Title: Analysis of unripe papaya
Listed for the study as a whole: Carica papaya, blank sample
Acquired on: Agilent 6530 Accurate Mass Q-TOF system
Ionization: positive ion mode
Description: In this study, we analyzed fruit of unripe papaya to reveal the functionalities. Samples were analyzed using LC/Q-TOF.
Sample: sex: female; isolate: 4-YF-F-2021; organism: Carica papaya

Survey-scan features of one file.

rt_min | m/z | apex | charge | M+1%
35.76 | 696.648 | 2.6e3 | - | -
35.77 | 218.211 | 1.5e3 | - | -
35.77 | 408.308 | 1.7e3 | - | -
35.78 | 352.305 | 1.9e3 | - | -
35.78 | 246.242 | 1.6e3 | - | -
35.78 | 158.083 | 1.4e3 | - | -
35.79 | 697.651 | 1.3e3 | - | -
35.79 | 568.564 | 1.8e3 | - | -
35.80 | 282.278 | 2.9e3 | - | -
35.80 | 313.272 | 1.7e3 | - | -
35.81 | 512.412 | 1.2e3 | - | -
35.82 | 291.192 | 1.3e3 | - | -
35.83 | 179.070 | 1.6e3 | - | -
35.83 | 228.196 | 1.5e3 | - | -
35.83 | 391.286 | 2.1e3 | - | -
35.83 | 666.637 | 1.4e3 | - | -
35.83 | 380.334 | 1.3e3 | - | -
35.83 | 163.075 | 2.8e3 | - | -
35.83 | 158.080 | 1.4e3 | - | -
35.85 | 408.323 | 1.9e3 | - | -
35.86 | 550.626 | 1.4e3 | - | -
35.86 | 308.280 | 1.2e3 | - | -
35.86 | 230.248 | 1.4e3 | - | -
35.87 | 185.093 | 1.3e3 | - | -
35.88 | 279.160 | 1.2e3 | - | -
35.89 | 540.531 | 1.6e3 | - | -
35.89 | 424.359 | 1.6e3 | - | -
35.89 | 660.487 | 1.2e3 | - | -
35.91 | 391.282 | 1.7e3 | - | -
35.93 | 228.197 | 1.4e3 | - | -
35.93 | 336.308 | 1.3e3 | - | -
35.93 | 748.038 | 1.7e3 | - | -
35.93 | 193.143 | 1.4e3 | - | -
35.94 | 163.130 | 1.3e3 | - | -
35.96 | 462.388 | 1.3e3 | - | -
35.96 | 420.323 | 1.2e3 | - | -
35.96 | 462.392 | 1.5e3 | - | -
35.96 | 695.143 | 1.2e3 | - | -
35.96 | 468.388 | 1.3e3 | - | -
35.96 | 308.279 | 1.2e3 | - | -
